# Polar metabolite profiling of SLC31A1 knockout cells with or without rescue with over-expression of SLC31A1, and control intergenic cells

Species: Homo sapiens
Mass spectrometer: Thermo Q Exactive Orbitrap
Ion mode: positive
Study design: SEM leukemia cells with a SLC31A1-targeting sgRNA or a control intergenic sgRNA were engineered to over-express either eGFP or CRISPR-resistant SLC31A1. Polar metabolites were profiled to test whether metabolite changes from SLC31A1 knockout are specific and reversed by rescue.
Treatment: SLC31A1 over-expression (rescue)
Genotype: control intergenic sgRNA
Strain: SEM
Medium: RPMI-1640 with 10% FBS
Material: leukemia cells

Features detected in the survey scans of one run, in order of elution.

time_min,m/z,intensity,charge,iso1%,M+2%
4.96,365.998,3.9e5,-,-,-
4.96,335.016,3.7e5,-,-,-
5.02,285.074,1.9e6,-,-,-
5.02,364.990,9.1e5,-,-,-
5.02,424.027,8.8e5,-,-,-
5.02,426.007,4.6e5,-,-,-
5.02,209.056,4.3e5,-,-,-
5.04,195.077,3.1e6,-,-,-
5.04,319.021,1.3e6,-,-,-
5.04,455.033,1.0e6,-,-,-
5.04,211.054,9.8e5,-,-,-
5.04,354.123,8.5e5,-,-,-
5.04,266.060,6.6e5,-,-,-
5.04,262.130,5.5e5,-,-,-
5.04,377.985,4.9e5,-,-,-
5.04,413.984,4.6e5,-,-,-
5.04,448.027,4.1e5,-,-,-
5.04,136.039,4.0e5,-,-,-
5.04,271.038,3.8e5,-,-,-
5.04,212.114,3.6e5,-,-,-
5.04,161.092,3.1e5,-,-,-
5.04,549.087,3.1e5,-,-,-
5.07,304.051,3.9e5,-,-,-
5.12,111.081,3.1e6,-,-,-
5.12,120.102,4.3e5,-,-,-
5.15,274.201,1.3e6,-,-,-
5.15,212.106,8.6e5,-,-,-
5.15,170.118,6.9e5,-,-,-
5.15,242.175,5.5e5,-,-,-
5.15,228.160,4.9e5,-,-,-
5.15,240.142,4.4e5,-,-,-
5.15,189.124,4.0e5,-,-,-
5.15,194.118,4.0e5,-,-,-
5.15,313.176,3.8e5,-,-,-
5.18,244.191,6.6e5,-,-,-
5.20,86.060,2.7e6,1,7,-
5.20,212.087,7.2e5,-,-,-
5.20,338.020,4.8e5,-,-,-
5.23,120.066,1.3e6,-,-,-
5.23,226.180,8.9e5,-,-,-
5.23,171.121,4.1e5,-,-,-
5.25,146.980,2.4e6,-,-,-
5.25,89.996,3.7e5,-,-,-
5.25,182.190,3.6e5,-,-,-
5.28,228.196,1.1e6,-,-,-
5.28,353.117,1.0e6,-,-,-
5.28,212.085,8.3e5,-,-,-
5.28,138.116,5.0e5,-,-,-
5.28,413.978,4.9e5,-,-,-
5.28,173.128,4.9e5,-,-,-
5.28,89.997,4.6e5,-,-,-
5.28,869.946,3.7e5,1,34,-
5.39,506.044,9.1e5,-,-,-
5.39,452.022,6.0e5,-,-,-
5.39,484.047,5.8e5,-,-,-
5.39,520.060,5.4e5,-,-,-
5.39,367.006,5.2e5,-,-,-
5.39,504.029,3.4e5,-,-,-
5.39,377.985,3.1e5,-,-,-
5.41,119.082,3.4e6,-,-,-
5.41,241.064,2.4e6,-,-,-
5.41,225.069,1.7e6,-,-,-
5.41,791.968,1.7e6,1,35,18
5.41,479.033,1.6e6,-,-,-
5.41,168.011,1.6e6,-,-,-
5.41,99.079,1.2e6,-,-,-
5.41,294.055,1.2e6,-,-,-
5.41,282.055,9.4e5,-,-,-
5.41,364.990,7.2e5,-,-,-
5.41,269.059,7.0e5,-,-,-
5.41,363.047,5.9e5,-,-,-
5.41,351.011,5.5e5,-,-,-
5.41,209.056,5.4e5,-,-,-
5.41,409.016,5.1e5,-,-,-
5.41,467.033,5.0e5,-,-,-
5.41,846.872,4.9e5,-,-,-
5.41,455.033,4.8e5,-,-,-
5.41,298.086,4.8e5,-,-,-
5.41,298.050,4.7e5,-,-,-
5.41,300.065,4.4e5,-,-,-
5.41,270.054,3.9e5,-,-,-
5.41,223.119,3.9e5,-,-,-
5.41,532.953,3.9e5,-,-,-
5.41,280.075,3.9e5,-,-,-
5.41,334.061,3.5e5,-,-,-
5.41,323.081,3.4e5,-,-,-
5.44,316.042,2.3e6,1,11,11
5.44,195.077,2.1e6,-,-,-
5.44,270.091,2.0e6,1,14,-
5.44,227.049,1.9e6,1,13,-
5.44,196.043,1.9e6,-,-,-
5.44,211.054,1.6e6,-,-,-
5.44,212.038,1.2e6,-,-,-
5.44,179.082,1.2e6,-,-,-
5.44,491.926,8.2e5,-,-,-
5.44,99.068,7.4e5,-,-,-
5.44,424.027,5.6e5,-,-,-
5.44,226.017,5.2e5,-,-,-
5.44,184.006,4.4e5,-,-,-
5.44,268.075,4.1e5,-,-,-
5.44,325.097,3.5e5,-,-,-
5.44,534.953,3.3e5,-,-,-
5.47,480.028,4.2e5,-,-,-
5.47,181.991,3.5e5,-,-,-
5.47,379.976,3.2e5,-,-,-
5.49,353.117,2.6e6,-,-,-
5.49,98.068,4.1e5,-,-,-
5.49,518.044,4.0e5,-,-,-
5.52,254.096,1.8e6,-,-,-
5.52,127.050,1.4e6,-,-,-
5.52,326.092,8.5e5,-,-,-
5.52,231.135,8.2e5,-,-,-
5.52,120.044,3.8e5,-,-,-
5.52,209.092,3.3e5,-,-,-
5.54,124.091,1.0e6,-,-,-
5.54,195.135,9.3e5,-,-,-
5.54,134.071,7.8e5,-,-,-
5.54,174.090,5.5e5,-,-,-
5.54,108.068,4.9e5,-,-,-
5.54,124.123,4.1e5,-,-,-
5.57,119.082,3.6e6,-,-,-
5.57,123.079,2.5e6,-,-,-
5.57,97.064,2.1e6,-,-,-
5.57,125.084,2.0e6,-,-,-
5.57,74.060,1.6e6,-,-,-
5.57,161.082,1.4e6,-,-,-
5.57,98.048,1.2e6,-,-,-
5.57,85.040,1.1e6,-,-,-
5.57,107.060,8.6e5,-,-,-
5.57,108.056,8.0e5,-,-,-
5.57,84.056,7.8e5,-,-,-
5.57,120.056,7.6e5,-,-,-
5.57,101.035,5.6e5,-,-,-
5.57,82.053,3.4e5,-,-,-
5.60,99.092,3.2e6,-,-,-
5.60,99.055,2.9e6,-,-,-
5.60,111.079,2.6e6,-,-,-
5.60,86.084,1.1e6,-,-,-
5.60,219.135,1.0e6,-,-,-
5.60,205.127,9.0e5,-,-,-
5.60,86.073,5.2e5,-,-,-
5.60,132.097,3.5e5,-,-,-
5.60,124.124,3.5e5,-,-,-
5.60,90.055,3.1e5,-,-,-
5.60,124.103,3.1e5,-,-,-
5.62,196.119,2.3e6,-,-,-
5.62,202.109,1.5e6,1,10,-
5.62,96.068,1.4e6,-,-,-
5.62,99.068,1.1e6,-,-,-
5.62,159.076,9.3e5,-,-,-
5.62,156.113,8.8e5,-,-,-
5.62,96.056,7.5e5,-,-,-
5.62,449.077,7.5e5,-,-,-
5.62,98.075,6.6e5,-,-,-
5.62,149.095,6.2e5,-,-,-
5.62,192.087,5.8e5,-,-,-
5.62,221.092,5.7e5,-,-,-
5.62,112.063,3.8e5,-,-,-
5.65,86.060,2.8e6,-,-,-
5.65,153.090,1.0e6,-,-,-
5.65,152.106,9.9e5,-,-,-
5.65,121.064,9.1e5,-,-,-
5.65,150.086,5.7e5,-,-,-
5.65,147.079,4.6e5,-,-,-
5.65,154.050,3.6e5,-,-,-
5.65,124.071,3.5e5,-,-,-
5.65,180.096,3.3e5,-,-,-
5.70,100.063,8.6e5,-,-,-
5.73,309.065,2.7e6,-,-,-
5.73,197.103,1.1e6,-,-,-
5.73,153.077,1.0e6,-,-,-
5.73,99.068,9.7e5,-,-,-
5.73,112.051,9.6e5,-,-,-
5.73,223.119,7.0e5,-,-,-
5.73,72.068,6.0e5,-,-,-
5.73,246.134,5.4e5,-,-,-
5.73,127.061,4.6e5,-,-,-
5.73,178.098,4.1e5,-,-,-
5.73,186.087,3.9e5,-,-,-
5.73,216.067,3.8e5,-,-,-
5.73,168.096,3.8e5,-,-,-
5.73,247.130,3.7e5,-,-,-
5.73,212.114,3.7e5,-,-,-
5.73,139.061,3.2e5,-,-,-
5.76,630.050,2.4e6,-,-,-
5.76,214.099,1.1e6,-,-,-
5.76,118.082,9.8e5,-,-,-
5.76,212.084,9.8e5,-,-,-
5.76,271.038,9.5e5,-,-,-
5.76,212.105,9.2e5,-,-,-
5.76,245.150,8.7e5,-,-,-
5.76,188.092,7.9e5,-,-,-
5.76,206.104,6.4e5,-,-,-
5.76,155.082,6.2e5,-,-,-
5.76,172.110,5.1e5,-,-,-
5.76,257.150,4.7e5,-,-,-
5.76,249.146,4.5e5,-,-,-
5.76,180.077,4.1e5,-,-,-
5.76,632.047,3.5e5,-,-,-
5.76,236.073,3.2e5,-,-,-
